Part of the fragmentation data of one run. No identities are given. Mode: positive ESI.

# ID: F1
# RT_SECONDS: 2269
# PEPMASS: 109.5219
 mass/charge       Height
=========================
     69.0452        0.084
     77.9992        0.494
     87.0044        1.000
     96.0096        0.044

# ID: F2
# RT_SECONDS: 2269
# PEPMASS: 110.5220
 mass/charge       Height
=========================
     77.9991        0.158
     78.9993        0.135
     87.0044        0.338
     88.0045        1.000
     97.0097        0.235

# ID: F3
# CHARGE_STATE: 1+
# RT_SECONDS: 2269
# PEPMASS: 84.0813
 mass/charge       Height
=========================
     55.0549        0.017
     56.0501        0.261
     57.0534        0.014
     67.0548        0.020
     84.0811        1.000

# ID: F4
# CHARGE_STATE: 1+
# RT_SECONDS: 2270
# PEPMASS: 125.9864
 mass/charge       Height
=========================
     68.0501        0.045
     84.0448        0.050
     84.9600        1.000
    102.9704        0.072
    109.0762        0.051
    125.9862        0.062

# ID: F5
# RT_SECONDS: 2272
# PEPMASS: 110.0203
 mass/charge       Height
=========================
     69.0452        0.068
     77.9992        0.509
     87.0044        1.000
     96.0095        0.045

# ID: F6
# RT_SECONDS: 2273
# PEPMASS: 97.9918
 mass/charge       Height
=========================
     56.9654        1.000
     57.0454        0.072
     70.0656        0.121

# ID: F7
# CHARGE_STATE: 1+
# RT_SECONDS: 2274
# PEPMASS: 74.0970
 mass/charge       Height
=========================
     56.0501        0.406
     57.0341        0.171
     57.0454        0.053
     74.0969        1.000

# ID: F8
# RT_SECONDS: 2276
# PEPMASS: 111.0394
 mass/charge       Height
=========================
     78.9994        0.150
     88.0046        1.000
     97.0098        0.210

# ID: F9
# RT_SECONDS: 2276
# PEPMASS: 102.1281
 mass/charge       Height
=========================
     56.9654        1.000
     58.0657        0.047
     60.0450        0.043
     60.0814        0.049
     61.0078        0.074
     70.0131        0.414
     72.0812        0.041
     79.0183        0.454
     88.0235        0.086
    102.1279        0.281

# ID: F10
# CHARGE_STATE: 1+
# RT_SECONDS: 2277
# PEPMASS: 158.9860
 mass/charge       Height
=========================
     58.9611        0.124
     76.9335        0.505
     90.9770        0.283
     94.9438        0.140
     97.9915        0.161
    116.0020        0.114
    117.9596        1.000
    134.0123        0.044
    135.9700        0.103
    158.9860        0.125

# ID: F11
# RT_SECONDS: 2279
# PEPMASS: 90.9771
 mass/charge       Height
=========================
     65.0392        0.115
     70.0298        0.345
     71.0691        0.067
     73.0846        1.000

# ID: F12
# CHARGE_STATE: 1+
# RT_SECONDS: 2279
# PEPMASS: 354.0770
 mass/charge       Height
=========================
     62.9824        0.147
    104.0085        0.065
    104.9924        0.251
    132.9870        0.874
    146.0188        0.081
    216.0241        0.158
    226.0680        0.071
    244.0786        0.365
    336.0659        0.264
    354.0761        1.000

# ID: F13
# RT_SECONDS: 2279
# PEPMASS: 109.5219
 mass/charge       Height
=========================
     69.0452        0.079
     77.9992        0.548
     87.0044        1.000
     90.9479        0.040
     98.0138        0.048

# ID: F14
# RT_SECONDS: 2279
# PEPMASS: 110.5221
 mass/charge       Height
=========================
     77.9992        0.180
     78.9994        0.146
     87.0044        0.304
     88.0046        1.000
     97.0098        0.196

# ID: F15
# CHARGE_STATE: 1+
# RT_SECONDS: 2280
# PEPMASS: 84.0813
 mass/charge       Height
=========================
     55.0549        0.015
     56.0501        0.238
     57.0535        0.012
     67.0548        0.012
     84.0811        1.000

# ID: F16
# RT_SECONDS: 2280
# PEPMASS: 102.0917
 mass/charge       Height
=========================
     56.9654        1.000
     60.0814        0.043
     61.0079        0.093
     70.0131        0.444
     79.0183        0.463
     88.0235        0.067
    102.0916        0.151

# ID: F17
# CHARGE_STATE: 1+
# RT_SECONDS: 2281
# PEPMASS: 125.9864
 mass/charge       Height
=========================
     59.0610        0.050
     68.0500        0.052
     84.0449        0.052
     84.9600        1.000
     85.0764        0.044
    102.9702        0.081
    109.0759        0.058
    125.9861        0.061

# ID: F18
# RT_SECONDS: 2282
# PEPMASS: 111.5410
 mass/charge       Height
=========================
     56.9654        0.048
     69.0454        0.046
     78.9993        0.150
     79.9971        0.123
     88.0046        1.000
     89.0023        0.927
     95.0243        0.151
     97.0099        0.185
     98.0075        0.163
    100.0147        0.044

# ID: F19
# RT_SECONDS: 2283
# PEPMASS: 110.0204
 mass/charge       Height
=========================
     69.0452        0.092
     72.9375        0.044
     77.9992        0.466
     87.0044        1.000
    110.0203        0.051

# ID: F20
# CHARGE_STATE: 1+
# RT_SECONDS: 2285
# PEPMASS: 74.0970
 mass/charge       Height
=========================
     56.0501        0.417
     57.0341        0.172
     57.0454        0.049
     74.0969        1.000

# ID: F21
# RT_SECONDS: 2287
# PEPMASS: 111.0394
 mass/charge       Height
=========================
     78.9994        0.157
     88.0046        1.000
     97.0098        0.209

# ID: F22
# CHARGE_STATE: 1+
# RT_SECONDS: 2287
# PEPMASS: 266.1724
 mass/charge       Height
=========================
     56.9654        0.108
     57.0708        0.033
     62.9060        0.027
    124.9831        0.029
    225.0403        0.029
    243.0316        0.027
    243.0533        0.042
    243.0925        0.035
    266.1712        1.000

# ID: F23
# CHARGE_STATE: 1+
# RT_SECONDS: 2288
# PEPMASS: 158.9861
 mass/charge       Height
=========================
     58.9611        0.137
     76.9334        0.567
     90.9769        0.273
     94.9438        0.149
     97.9915        0.215
    116.0019        0.132
    117.9595        1.000
    135.9699        0.125
    136.0084        0.051
    158.9858        0.129

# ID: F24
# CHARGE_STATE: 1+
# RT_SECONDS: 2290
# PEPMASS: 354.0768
 mass/charge       Height
=========================
     62.9824        0.177
    104.0087        0.106
    104.9925        0.226
    132.9871        0.938
    146.0188        0.098
    216.0236        0.156
    226.0689        0.109
    244.0784        0.366
    336.0659        0.261
    354.0760        1.000

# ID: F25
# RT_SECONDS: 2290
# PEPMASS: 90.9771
 mass/charge       Height
=========================
     65.0391        0.245
     73.0846        1.000

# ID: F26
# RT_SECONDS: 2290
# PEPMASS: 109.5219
 mass/charge       Height
=========================
     69.0453        0.067
     72.9375        0.042
     77.9992        0.526
     87.0044        1.000

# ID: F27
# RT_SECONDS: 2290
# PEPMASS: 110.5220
 mass/charge       Height
=========================
     77.9992        0.180
     78.9994        0.134
     87.0044        0.333
     88.0046        1.000
     97.0098        0.226

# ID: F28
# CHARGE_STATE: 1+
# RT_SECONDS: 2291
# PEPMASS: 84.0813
 mass/charge       Height
=========================
     55.0549        0.016
     56.0502        0.246
     57.0534        0.010
     67.0548        0.012
     84.0812        1.000

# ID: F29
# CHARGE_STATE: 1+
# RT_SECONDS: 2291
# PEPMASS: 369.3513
 mass/charge       Height
=========================
     67.0547        0.313
     81.0703        0.375
     83.0859        0.262
     93.0702        0.268
     95.0859        0.400
    109.1013        0.378
    135.1170        0.290
    147.1166        0.538
    161.1324        0.377
    369.3494        1.000

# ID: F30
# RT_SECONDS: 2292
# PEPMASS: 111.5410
 mass/charge       Height
=========================
     56.9654        0.044
     69.0453        0.056
     78.9993        0.119
     79.9971        0.159
     88.0046        0.962
     89.0023        1.000
     95.0242        0.140
     97.0097        0.184
     98.0075        0.212

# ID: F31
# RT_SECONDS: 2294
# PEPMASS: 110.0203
 mass/charge       Height
=========================
     69.0453        0.070
     77.9992        0.544
     87.0044        1.000
    110.0203        0.056

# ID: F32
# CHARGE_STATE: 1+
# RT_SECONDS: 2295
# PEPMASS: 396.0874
 mass/charge       Height
=========================
     62.9823        0.178
    104.0083        0.123
    104.9924        0.369
    132.9870        0.108
    144.0391        0.080
    172.0338        0.062
    216.0238        0.347
    286.0888        0.055
    336.0655        1.000
    396.0862        0.539

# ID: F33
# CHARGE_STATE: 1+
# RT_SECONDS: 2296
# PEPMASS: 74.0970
 mass/charge       Height
=========================
     56.0501        0.402
     57.0341        0.166
     57.0453        0.046
     74.0969        1.000

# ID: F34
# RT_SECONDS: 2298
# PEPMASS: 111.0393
 mass/charge       Height
=========================
     78.9994        0.153
     88.0046        1.000
     97.0098        0.191

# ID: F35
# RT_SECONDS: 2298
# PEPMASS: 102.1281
 mass/charge       Height
=========================
     56.9654        1.000
     60.0814        0.047
     61.0079        0.078
     70.0131        0.442
     72.0813        0.048
     74.0970        0.045
     79.0183        0.477
     88.0235        0.083
    102.1280        0.281

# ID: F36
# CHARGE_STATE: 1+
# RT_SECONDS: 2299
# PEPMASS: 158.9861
 mass/charge       Height
=========================
     58.9611        0.143
     76.9334        0.527
     90.9769        0.315
     94.9439        0.143
     97.9916        0.184
    116.0020        0.138
    117.9595        1.000
    135.9700        0.142
    136.0083        0.052
    158.9857        0.131

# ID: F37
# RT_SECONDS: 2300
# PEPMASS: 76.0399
 mass/charge       Height
=========================
     58.0293        0.138
     58.0658        1.000
     59.0372        0.830
     76.0397        0.939

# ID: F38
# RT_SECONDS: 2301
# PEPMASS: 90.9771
 mass/charge       Height
=========================
     65.0391        0.257
     73.0845        1.000

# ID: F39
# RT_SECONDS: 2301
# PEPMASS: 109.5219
 mass/charge       Height
=========================
     69.0453        0.076
     72.9375        0.047
     77.9992        0.566
     87.0044        1.000
     96.0094        0.048
     98.0137        0.040

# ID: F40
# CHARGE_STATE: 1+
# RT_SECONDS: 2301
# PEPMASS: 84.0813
 mass/charge       Height
=========================
     55.0549        0.021
     56.0501        0.246
     57.0534        0.013
     67.0548        0.018
     84.0811        1.000

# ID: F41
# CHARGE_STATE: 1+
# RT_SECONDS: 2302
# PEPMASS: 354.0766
 mass/charge       Height
=========================
     62.9823        0.171
    104.0084        0.088
    104.9924        0.215
    132.9871        0.861
    146.0184        0.124
    216.0241        0.154
    226.0677        0.082
    244.0786        0.395
    336.0659        0.200
    354.0763        1.000

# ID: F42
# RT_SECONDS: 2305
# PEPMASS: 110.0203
 mass/charge       Height
=========================
     69.0452        0.078
     72.9375        0.044
     77.9992        0.531
     87.0044        1.000

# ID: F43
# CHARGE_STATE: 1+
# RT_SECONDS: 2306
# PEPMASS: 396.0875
 mass/charge       Height
=========================
     62.9823        0.192
    104.0084        0.122
    104.9925        0.392
    132.9871        0.105
    144.0395        0.067
    172.0342        0.089
    216.0237        0.368
    286.0887        0.050
    336.0655        1.000
    396.0866        0.499

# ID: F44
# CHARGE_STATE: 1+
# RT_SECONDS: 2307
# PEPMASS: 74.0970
 mass/charge       Height
=========================
     56.0501        0.389
     57.0341        0.166
     57.0454        0.046
     74.0969        1.000

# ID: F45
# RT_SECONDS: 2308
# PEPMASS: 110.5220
 mass/charge       Height
=========================
     77.9992        0.186
     78.9994        0.135
     87.0044        0.339
     88.0046        1.000
     97.0098        0.196

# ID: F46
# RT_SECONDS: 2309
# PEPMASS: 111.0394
 mass/charge       Height
=========================
     78.9994        0.158
     88.0046        1.000
     97.0098        0.201

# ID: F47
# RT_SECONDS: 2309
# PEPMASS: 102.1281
 mass/charge       Height
=========================
     56.9655        1.000
     61.0080        0.091
     70.0131        0.436
     74.0969        0.046
     79.0183        0.488
     88.0235        0.070
    102.1280        0.311

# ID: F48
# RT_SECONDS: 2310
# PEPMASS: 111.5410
 mass/charge       Height
=========================
     56.9653        0.042
     69.0452        0.059
     78.9993        0.149
     79.9970        0.133
     88.0046        1.000
     89.0022        0.959
     95.0242        0.154
     97.0097        0.199
     98.0075        0.224

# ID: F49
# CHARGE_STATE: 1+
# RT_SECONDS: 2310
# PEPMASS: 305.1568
 mass/charge       Height
=========================
     56.9653        0.027
     62.9820        0.017
     64.9777        0.114
    113.0593        0.076
    114.0635        0.053
    164.9199        0.030
    168.9347        0.027
    196.9734        0.017
    236.9224        0.020
    305.1557        1.000

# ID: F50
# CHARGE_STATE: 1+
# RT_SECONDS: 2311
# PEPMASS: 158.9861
 mass/charge       Height
=========================
     58.9611        0.128
     76.9334        0.541
     90.9770        0.270
     94.9439        0.122
     97.9916        0.171
    116.0019        0.140
    117.9595        1.000
    134.0123        0.054
    135.9701        0.127
    158.9858        0.119

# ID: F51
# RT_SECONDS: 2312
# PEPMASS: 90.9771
 mass/charge       Height
=========================
     50.0754        0.068
     65.0391        0.338
     71.0692        0.084
     73.0342        0.057
     73.0846        1.000

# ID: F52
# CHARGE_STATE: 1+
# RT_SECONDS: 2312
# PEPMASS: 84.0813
 mass/charge       Height
=========================
     55.0549        0.020
     56.0502        0.237
     57.0535        0.013
     67.0548        0.019
     70.0819        0.010
     84.0811        1.000

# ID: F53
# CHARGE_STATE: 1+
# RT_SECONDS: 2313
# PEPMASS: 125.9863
 mass/charge       Height
=========================
     59.0611        0.042
     84.0448        0.042
     84.9601        1.000
    102.9706        0.077
    109.0760        0.047
    125.9864        0.060

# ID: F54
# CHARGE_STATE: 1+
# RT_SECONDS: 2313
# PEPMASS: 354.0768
 mass/charge       Height
=========================
     62.9823        0.159
    104.0084        0.095
    104.9924        0.271
    132.9871        1.000
    146.0187        0.102
    216.0233        0.167
    226.0685        0.087
    244.0786        0.427
    336.0658        0.278
    354.0761        0.990

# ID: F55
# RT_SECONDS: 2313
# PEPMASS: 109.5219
 mass/charge       Height
=========================
     69.0452        0.082
     77.9992        0.574
     87.0044        1.000
     96.0094        0.045

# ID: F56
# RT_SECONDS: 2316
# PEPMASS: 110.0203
 mass/charge       Height
=========================
     69.0453        0.063
     77.9992        0.545
     87.0044        1.000

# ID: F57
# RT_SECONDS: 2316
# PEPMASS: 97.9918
 mass/charge       Height
=========================
     56.0500        0.060
     56.9654        1.000
     57.0453        0.072
     70.0657        0.168
     81.0450        0.044

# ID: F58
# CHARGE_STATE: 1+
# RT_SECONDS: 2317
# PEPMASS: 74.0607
 mass/charge       Height
=========================
     56.0502        0.804
     57.0342        0.319
     57.0454        0.083
     74.0605        1.000

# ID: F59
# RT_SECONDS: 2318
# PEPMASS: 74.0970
 mass/charge       Height
=========================
     56.0501        0.429
     57.0341        0.174
     57.0453        0.045
     74.0969        1.000

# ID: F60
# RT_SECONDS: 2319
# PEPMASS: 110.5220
 mass/charge       Height
=========================
     77.9992        0.186
     78.9993        0.136
     87.0044        0.332
     88.0046        1.000
     97.0098        0.180

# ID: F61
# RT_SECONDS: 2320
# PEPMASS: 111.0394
 mass/charge       Height
=========================
     78.9993        0.158
     88.0046        1.000
     97.0098        0.203

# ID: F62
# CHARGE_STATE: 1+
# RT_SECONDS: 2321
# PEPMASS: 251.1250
 mass/charge       Height
=========================
     55.0185        0.054
     56.9654        0.178
     59.0498        0.083
     64.9779        0.155
     67.0547        0.061
     79.0547        0.049
     93.0703        0.064
    121.1014        0.066
    162.9406        0.080
    251.1243        1.000

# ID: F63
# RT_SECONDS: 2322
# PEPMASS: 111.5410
 mass/charge       Height
=========================
     56.9653        0.042
     69.0453        0.054
     78.9993        0.108
     79.9970        0.132
     88.0046        1.000
     89.0023        0.844
     95.0243        0.135
     97.0098        0.194
     98.0075        0.211

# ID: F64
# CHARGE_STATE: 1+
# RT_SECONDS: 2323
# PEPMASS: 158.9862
 mass/charge       Height
=========================
     58.9611        0.141
     76.9334        0.529
     90.9770        0.286
     94.9438        0.144
     97.9915        0.188
    116.0020        0.147
    117.9595        1.000
    135.9701        0.129
    136.0078        0.057
    158.9858        0.125

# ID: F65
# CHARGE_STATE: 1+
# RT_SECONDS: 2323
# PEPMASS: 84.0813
 mass/charge       Height
=========================
     55.0549        0.019
     56.0501        0.225
     57.0535        0.011
     67.0547        0.019
     84.0811        1.000

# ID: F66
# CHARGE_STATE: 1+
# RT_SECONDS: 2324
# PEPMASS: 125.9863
 mass/charge       Height
=========================
     84.0449        0.046
     84.9600        1.000
    102.9704        0.088
    125.9861        0.067

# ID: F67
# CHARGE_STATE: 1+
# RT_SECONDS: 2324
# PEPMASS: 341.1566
 mass/charge       Height
=========================
     64.9778        0.052
     83.1175        0.012
    146.8309        0.012
    147.0011        0.014
    195.0624        0.024
    213.0726        0.114
    237.1089        0.149
    299.1086        0.065
    305.1776        0.013
    341.1561        1.000

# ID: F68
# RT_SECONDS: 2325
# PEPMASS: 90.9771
 mass/charge       Height
=========================
     65.0391        0.132
     73.0846        1.000

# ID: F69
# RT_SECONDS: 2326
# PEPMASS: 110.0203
 mass/charge       Height
=========================
     69.0452        0.064
     77.9992        0.538
     87.0044        1.000
     96.0096        0.053
    110.0200        0.057

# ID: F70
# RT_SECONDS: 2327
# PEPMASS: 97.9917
 mass/charge       Height
=========================
     56.0500        0.051
     56.9654        1.000
     57.0453        0.067
     70.0656        0.153
     81.0450        0.058

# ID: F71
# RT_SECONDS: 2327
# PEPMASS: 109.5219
 mass/charge       Height
=========================
     69.0452        0.064
     72.9376        0.040
     77.9992        0.533
     87.0043        1.000
     96.0095        0.044

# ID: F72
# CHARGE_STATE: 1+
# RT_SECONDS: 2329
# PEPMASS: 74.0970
 mass/charge       Height
=========================
     56.0502        0.431
     57.0342        0.165
     57.0454        0.047
     74.0969        1.000

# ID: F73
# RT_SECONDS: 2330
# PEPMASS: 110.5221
 mass/charge       Height
=========================
     77.9992        0.211
     78.9993        0.131
     87.0044        0.378
     88.0045        1.000
     97.0097        0.198

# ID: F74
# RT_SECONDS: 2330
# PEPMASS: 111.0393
 mass/charge       Height
=========================
     78.9994        0.167
     88.0046        1.000
     97.0098        0.200

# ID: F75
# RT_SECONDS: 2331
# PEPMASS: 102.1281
 mass/charge       Height
=========================
     56.9654        1.000
     60.0813        0.046
     61.0080        0.065
     70.0130        0.436
     79.0183        0.441
     88.0234        0.071
    102.1279        0.294

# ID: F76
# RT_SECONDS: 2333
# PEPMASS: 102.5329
 mass/charge       Height
=========================
     56.9654        1.000
     59.0609        0.113
     70.0131        0.356
     71.0255        0.041
     72.0813        0.041
     74.0970        0.068
     79.0183        0.309
     88.0234        0.109

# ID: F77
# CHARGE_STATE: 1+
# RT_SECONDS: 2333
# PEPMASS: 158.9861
 mass/charge       Height
=========================
     58.9611        0.155
     76.9334        0.518
     90.9769        0.309
     94.9438        0.118
     97.9916        0.212
    116.0021        0.146
    117.9596        1.000
    135.9699        0.119
    136.0080        0.071
    158.9859        0.115

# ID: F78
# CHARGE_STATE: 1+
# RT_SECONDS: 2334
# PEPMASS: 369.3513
 mass/charge       Height
=========================
     81.0702        0.410
     93.0701        0.247
     95.0857        0.411
    105.0700        0.241
    109.1011        0.272
    135.1162        0.294
    147.1167        0.543
    161.1324        0.352
    301.2108        0.219
    369.3492        1.000

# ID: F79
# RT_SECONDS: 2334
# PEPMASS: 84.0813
 mass/charge       Height
=========================
     55.0549        0.014
     56.0501        0.246
     57.0535        0.010
     67.0548        0.017
     84.0811        1.000

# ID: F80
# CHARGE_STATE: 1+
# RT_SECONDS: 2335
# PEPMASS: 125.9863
 mass/charge       Height
=========================
     68.0501        0.043
     84.0448        0.042
     84.9600        1.000
    102.9704        0.083
    125.9863        0.060

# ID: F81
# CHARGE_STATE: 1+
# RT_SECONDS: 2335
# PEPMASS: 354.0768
 mass/charge       Height
=========================
     62.9823        0.143
    104.0083        0.082
    104.9925        0.213
    132.9871        0.807
    146.0186        0.096
    216.0238        0.136
    226.0684        0.084
    244.0786        0.411
    336.0652        0.203
    354.0761        1.000

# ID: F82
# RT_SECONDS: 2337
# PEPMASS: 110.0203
 mass/charge       Height
=========================
     69.0453        0.060
     77.9992        0.545
     87.0044        1.000
     96.0096        0.049
    110.0200        0.042

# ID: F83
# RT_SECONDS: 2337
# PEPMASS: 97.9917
 mass/charge       Height
=========================
     56.0500        0.047
     56.9654        1.000
     57.0454        0.090
     70.0656        0.145
     81.0452        0.079

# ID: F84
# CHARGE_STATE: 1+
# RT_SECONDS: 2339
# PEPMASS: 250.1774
 mass/charge       Height
=========================
     56.9653        0.053
    134.0323        0.485
    136.0611        0.314
    148.0614        0.177
    164.9199        0.085
    204.0198        0.047
    227.0965        0.050
    232.0832        0.312
    232.1688        0.047
    250.1806        1.000

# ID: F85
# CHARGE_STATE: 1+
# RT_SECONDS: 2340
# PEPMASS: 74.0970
 mass/charge       Height
=========================
     56.0501        0.404
     57.0341        0.170
     57.0453        0.047
     74.0969        1.000

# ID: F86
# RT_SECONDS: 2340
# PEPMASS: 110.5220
 mass/charge       Height
=========================
     77.9991        0.203
     78.9993        0.146
     87.0043        0.389
     88.0045        1.000
     97.0097        0.203

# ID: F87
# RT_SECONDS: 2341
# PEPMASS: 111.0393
 mass/charge       Height
=========================
     78.9994        0.142
     88.0046        1.000
     97.0098        0.203

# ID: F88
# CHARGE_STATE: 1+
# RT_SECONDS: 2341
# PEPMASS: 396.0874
 mass/charge       Height
=========================
     62.9823        0.192
    104.0085        0.118
    104.9924        0.410
    132.9869        0.133
    144.0395        0.116
    172.0341        0.076
    216.0237        0.439
    286.0882        0.085
    336.0654        1.000
    396.0865        0.544

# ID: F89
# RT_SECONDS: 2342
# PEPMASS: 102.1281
 mass/charge       Height
=========================
     56.9654        1.000
     58.0657        0.042
     60.0813        0.054
     61.0079        0.044
     70.0131        0.434
     74.0967        0.045
     79.0182        0.460
     88.0234        0.098
    102.1279        0.266

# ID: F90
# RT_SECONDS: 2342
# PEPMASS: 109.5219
 mass/charge       Height
=========================
     69.0452        0.061
     72.9376        0.044
     77.9992        0.566
     87.0044        1.000
     96.0095        0.050

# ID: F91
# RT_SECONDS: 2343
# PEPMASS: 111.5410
 mass/charge       Height
=========================
     56.9654        0.041
     69.0452        0.047
     70.0656        0.045
     78.9993        0.111
     79.9969        0.122
     88.0045        0.954
     89.0022        1.000
     95.0242        0.144
     97.0097        0.180
     98.0074        0.192

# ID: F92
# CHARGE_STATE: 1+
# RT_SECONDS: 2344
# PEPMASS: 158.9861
 mass/charge       Height
=========================
     58.9611        0.161
     76.9334        0.591
     90.9769        0.303
     94.9437        0.143
     97.9915        0.176
    116.0019        0.123
    117.9595        1.000
    135.9701        0.117
    136.0081        0.057
    158.9858        0.104

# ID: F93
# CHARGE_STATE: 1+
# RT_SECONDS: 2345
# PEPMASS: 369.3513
 mass/charge       Height
=========================
     67.0548        0.344
     81.0703        0.565
     95.0859        0.547
    105.0702        0.316
    107.0854        0.297
    109.1011        0.421
    135.1166        0.351
    147.1167        0.564
    161.1323        0.357
    369.3492        1.000

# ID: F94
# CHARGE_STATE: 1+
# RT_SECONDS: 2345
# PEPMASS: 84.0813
 mass/charge       Height
=========================
     55.0549        0.018
     56.0501        0.244
     57.0535        0.014
     67.0548        0.020
     84.0811        1.000

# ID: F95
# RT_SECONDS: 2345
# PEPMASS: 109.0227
 mass/charge       Height
=========================
     65.9928        0.101
     67.0547        0.212
     71.9408        0.084
     74.9980        0.269
     77.0015        0.555
     82.0656        0.296
     86.0067        1.000
     89.0086        0.301
     98.0137        0.497
    109.0225        0.079

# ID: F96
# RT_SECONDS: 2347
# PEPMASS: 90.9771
 mass/charge       Height
=========================
     65.0391        0.228
     73.0846        1.000

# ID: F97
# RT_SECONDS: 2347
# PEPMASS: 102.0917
 mass/charge       Height
=========================
     56.9654        1.000
     61.0079        0.082
     70.0131        0.397
     74.0968        0.044
     79.0183        0.493
     88.0234        0.080
    102.0915        0.099

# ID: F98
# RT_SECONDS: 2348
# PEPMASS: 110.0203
 mass/charge       Height
=========================
     69.0452        0.064
     77.9992        0.521
     87.0044        1.000
    110.0200        0.043

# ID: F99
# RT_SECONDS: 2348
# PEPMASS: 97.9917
 mass/charge       Height
=========================
     56.0502        0.060
     56.9654        1.000
     57.0453        0.065
     70.0656        0.139
     81.0450        0.061

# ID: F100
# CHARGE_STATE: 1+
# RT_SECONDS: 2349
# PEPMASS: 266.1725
 mass/charge       Height
=========================
     56.9655        0.054
     64.9778        0.030
    124.9523        0.033
    132.0807        0.028
    134.0318        0.041
    147.0354        0.027
    179.8621        0.028
    236.0514        0.029
    266.1722        1.000

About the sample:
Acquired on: Q Exactive Plus
Run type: blank
Data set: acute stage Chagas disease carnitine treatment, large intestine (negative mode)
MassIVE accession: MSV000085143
